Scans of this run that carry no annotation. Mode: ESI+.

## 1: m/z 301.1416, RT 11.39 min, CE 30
301.142   100

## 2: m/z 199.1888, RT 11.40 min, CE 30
199.189   100, 100.076   1, 82.945   1, 80.948   2, 74.097   2

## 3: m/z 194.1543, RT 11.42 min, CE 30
194.154   100, 135.044   2, 129.073   1, 104.071   2, 98.060   1

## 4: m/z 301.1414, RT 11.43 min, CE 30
301.142   100, 213.952   3

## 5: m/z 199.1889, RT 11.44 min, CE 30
199.189   100, 100.076   1, 80.948   2, 74.097   2

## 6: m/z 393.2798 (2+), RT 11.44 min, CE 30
406.305   12, 405.301   29, 350.277   14, 349.275   46, 332.267   11, 331.264   26, 323.272   13, 322.770   90, 322.269   100, 262.226   9, 261.221   31, 247.205   10, 179.143   25, 151.028   9, 150.027   14, 149.023   13, 109.101   9, 95.086   15, 85.101   12, 83.086   8, 81.070   10, 71.086   19

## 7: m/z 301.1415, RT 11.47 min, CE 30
301.142   100, 213.950   3

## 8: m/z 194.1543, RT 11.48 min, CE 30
194.154   100, 135.044   2, 129.073   1, 104.071   2, 98.060   1

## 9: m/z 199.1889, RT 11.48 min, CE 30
199.189   100, 80.948   1, 74.097   1

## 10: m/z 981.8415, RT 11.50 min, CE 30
981.841   100, 703.616   25, 301.214   70, 109.088   3, 81.070   5

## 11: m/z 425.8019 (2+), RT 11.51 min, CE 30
667.530   8, 425.802   6, 387.290   9, 331.264   8, 184.074   100, 86.097   11

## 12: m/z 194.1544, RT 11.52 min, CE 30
194.154   100, 135.044   2, 104.071   2, 98.060   1

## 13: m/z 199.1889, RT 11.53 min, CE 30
199.189   100, 100.076   1, 82.945   1, 80.948   2, 74.097   2

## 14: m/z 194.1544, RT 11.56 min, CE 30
194.154   100, 135.044   2, 129.073   1, 104.071   2, 98.060   1

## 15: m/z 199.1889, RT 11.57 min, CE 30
199.189   100, 100.076   1, 83.086   1, 82.945   1, 80.948   2, 74.096   1

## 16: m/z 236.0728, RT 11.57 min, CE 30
236.072   12, 219.048   46, 171.120   19, 141.001   11, 135.084   10, 133.105   11, 104.071   100

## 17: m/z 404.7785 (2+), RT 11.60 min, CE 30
349.275   28, 334.771   23, 334.269   100, 331.263   16, 261.221   18, 247.206   5, 203.155   5, 179.144   14, 109.101   5, 95.086   13, 81.070   14

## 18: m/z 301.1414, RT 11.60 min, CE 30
301.290   1, 301.142   100

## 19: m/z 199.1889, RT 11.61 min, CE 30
199.189   100, 83.086   1, 82.945   1, 80.948   1, 74.097   1

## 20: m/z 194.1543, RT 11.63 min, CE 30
194.154   100, 135.044   2, 129.073   1, 104.071   3, 98.060   2

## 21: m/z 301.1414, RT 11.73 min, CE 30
301.143   100, 106.065   1

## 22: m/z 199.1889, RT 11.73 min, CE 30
199.189   100, 74.097   2

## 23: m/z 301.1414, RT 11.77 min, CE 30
301.143   100, 106.065   1

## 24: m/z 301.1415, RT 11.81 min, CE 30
301.142   100, 213.203   4

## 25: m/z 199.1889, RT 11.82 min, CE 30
199.189   100, 82.945   1, 80.948   2, 74.097   1

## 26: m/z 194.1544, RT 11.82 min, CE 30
194.154   100, 135.044   2, 129.073   1, 104.071   2, 98.060   1

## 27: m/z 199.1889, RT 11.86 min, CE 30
199.189   100, 100.076   1, 82.945   1, 80.948   2, 74.097   1

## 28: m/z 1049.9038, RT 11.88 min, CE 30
1049.904   100, 771.678   26, 301.214   60, 81.070   5

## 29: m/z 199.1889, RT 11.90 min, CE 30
199.189   100, 100.076   1, 82.945   1, 80.948   2, 74.096   2

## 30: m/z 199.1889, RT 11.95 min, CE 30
199.189   100, 100.075   1, 80.948   1, 74.097   1

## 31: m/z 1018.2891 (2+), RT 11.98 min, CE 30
430.089   9, 429.089   25, 415.035   9, 371.102   10, 360.029   14, 359.029   50, 356.071   21, 355.070   75, 344.977   9, 300.063   22, 299.062   100, 285.010   36, 240.096   12, 239.095   82, 225.043   59, 223.064   24, 221.084   14, 167.056   52, 149.045   13, 91.058   57, 80.948   21, 73.047   42

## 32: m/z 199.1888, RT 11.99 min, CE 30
199.189   100, 80.948   1, 74.097   1

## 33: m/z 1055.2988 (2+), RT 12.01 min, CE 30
430.090   11, 429.089   30, 415.037   8, 371.102   13, 360.029   13, 359.029   51, 356.071   22, 355.070   82, 300.063   22, 299.062   100, 295.103   10, 285.010   35, 240.096   14, 239.095   81, 226.044   9, 225.043   56, 223.064   21, 221.085   14, 167.056   49, 149.045   12, 91.058   53, 73.047   35

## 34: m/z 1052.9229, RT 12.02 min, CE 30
1052.922   100, 772.682   25, 771.677   8, 304.234   9, 303.230   34, 217.057   1, 116.996   1, 116.986   3, 95.085   2, 81.070   4

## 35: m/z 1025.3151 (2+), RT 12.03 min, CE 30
429.089   16, 371.101   9, 369.122   16, 360.029   6, 359.029   22, 356.071   12, 355.070   39, 313.114   7, 300.062   11, 299.062   53, 296.105   6, 295.103   25, 285.010   12, 240.096   17, 239.095   100, 226.043   8, 225.043   51, 221.085   13, 167.056   46, 149.045   9, 91.057   29, 73.047   14

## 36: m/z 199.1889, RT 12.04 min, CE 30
199.189   100, 80.948   1, 74.097   2

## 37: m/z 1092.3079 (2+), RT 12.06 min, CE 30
430.089   11, 429.089   34, 415.036   9, 371.101   14, 360.029   13, 359.028   52, 356.071   23, 355.070   91, 300.062   19, 299.062   100, 295.103   12, 285.010   36, 281.051   8, 240.096   13, 239.095   85, 225.043   58, 223.064   22, 221.084   16, 167.055   46, 149.045   13, 91.057   50, 73.047   31

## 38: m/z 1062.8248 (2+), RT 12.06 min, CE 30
429.089   14, 371.100   7, 369.122   13, 360.029   7, 359.029   22, 356.071   12, 355.070   34, 301.060   7, 300.062   15, 299.062   55, 295.103   21, 285.010   15, 241.092   8, 240.096   19, 239.095   100, 226.044   10, 225.043   56, 221.085   17, 167.055   52, 149.045   14, 91.057   37, 73.047   22

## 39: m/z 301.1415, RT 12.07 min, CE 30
301.142   100, 106.065   1

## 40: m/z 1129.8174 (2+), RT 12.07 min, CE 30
430.090   12, 429.089   28, 371.101   12, 360.029   14, 359.028   49, 357.068   12, 356.071   26, 355.070   80, 301.059   11, 300.062   25, 299.062   100, 295.103   11, 285.010   38, 240.096   16, 239.095   86, 225.043   62, 223.063   21, 221.084   18, 167.055   53, 149.045   18, 91.057   62, 73.047   44

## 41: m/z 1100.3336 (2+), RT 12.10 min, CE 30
429.090   13, 371.101   8, 369.122   14, 360.029   8, 359.029   19, 356.071   13, 355.070   35, 301.060   9, 300.063   17, 299.062   56, 295.103   24, 285.010   13, 241.093   11, 240.096   24, 239.095   100, 226.044   12, 225.043   55, 221.085   18, 167.056   48, 149.045   14, 91.058   35, 73.047   22

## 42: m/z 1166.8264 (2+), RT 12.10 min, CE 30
430.089   13, 429.089   35, 371.101   14, 360.029   15, 359.028   51, 357.068   13, 356.071   27, 355.070   90, 301.060   11, 300.062   24, 299.062   100, 295.103   12, 285.010   36, 240.096   17, 239.095   91, 225.043   62, 223.063   19, 221.085   14, 167.055   51, 149.045   15, 91.057   49, 73.047   42

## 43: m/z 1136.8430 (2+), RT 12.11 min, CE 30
429.089   14, 371.101   7, 369.122   14, 360.029   7, 359.029   21, 356.071   11, 355.070   35, 301.060   6, 300.062   14, 299.062   55, 295.103   23, 285.010   14, 241.093   7, 240.096   20, 239.095   100, 226.043   10, 225.043   57, 221.085   21, 167.056   48, 149.045   14, 91.057   33, 73.047   21

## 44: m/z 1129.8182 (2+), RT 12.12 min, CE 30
430.089   15, 429.089   28, 360.030   17, 359.029   59, 357.069   13, 356.070   26, 355.070   83, 301.060   12, 300.062   22, 299.062   100, 295.104   14, 285.010   36, 240.096   19, 239.095   96, 226.043   15, 225.043   60, 223.064   20, 221.085   17, 167.056   52, 149.045   19, 91.058   53, 73.047   36

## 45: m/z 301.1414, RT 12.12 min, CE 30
301.143   100, 106.065   1

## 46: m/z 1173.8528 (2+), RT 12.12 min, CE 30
429.089   15, 371.101   7, 369.122   15, 360.029   6, 359.029   22, 356.071   11, 355.070   35, 313.114   6, 300.062   13, 299.062   57, 295.103   22, 285.010   14, 241.093   7, 240.096   18, 239.095   100, 226.043   9, 225.043   57, 221.085   16, 167.056   51, 149.045   12, 91.057   36, 73.047   21

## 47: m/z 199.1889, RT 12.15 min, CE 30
199.189   100, 74.096   1

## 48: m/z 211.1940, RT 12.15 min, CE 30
88.112   100

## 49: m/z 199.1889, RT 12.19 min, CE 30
199.189   100, 74.097   1

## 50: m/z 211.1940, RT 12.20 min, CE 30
88.112   100

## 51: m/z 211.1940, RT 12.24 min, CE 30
88.112   100

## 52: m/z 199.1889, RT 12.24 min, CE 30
199.189   100, 100.076   1, 80.948   1, 74.097   2

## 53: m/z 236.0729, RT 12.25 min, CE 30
236.073   19, 219.210   5, 219.190   6, 219.048   83, 171.121   19, 141.001   23, 133.104   15, 104.071   100, 95.050   5

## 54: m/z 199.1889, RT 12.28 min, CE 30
199.189   100, 100.076   1, 80.948   1, 74.097   2

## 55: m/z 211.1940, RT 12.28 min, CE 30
88.112   100

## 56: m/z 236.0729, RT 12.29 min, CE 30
236.071   28, 219.048   100, 171.120   20, 141.001   26, 135.084   6, 133.104   8, 104.071   98, 95.049   4

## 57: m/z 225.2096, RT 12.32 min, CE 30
102.128   100, 88.112   20

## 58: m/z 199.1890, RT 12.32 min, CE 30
199.189   100, 80.948   1, 74.097   1

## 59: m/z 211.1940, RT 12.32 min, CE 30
88.112   100

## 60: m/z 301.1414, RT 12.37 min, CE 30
301.143   100, 106.065   1

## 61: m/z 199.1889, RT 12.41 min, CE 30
199.189   100, 82.945   1, 80.948   2, 74.097   1

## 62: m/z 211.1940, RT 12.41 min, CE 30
88.112   100

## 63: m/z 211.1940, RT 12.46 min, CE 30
88.112   100

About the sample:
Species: Arabidopsis thaliana
Acquired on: Thermo Q Exactive HF hybrid Orbitrap
Material: plant tissue
Method: lipidomics, CSH C18, positive mode
Dataset: Arabidopsis Nit1 knockout metabolomics
Accession: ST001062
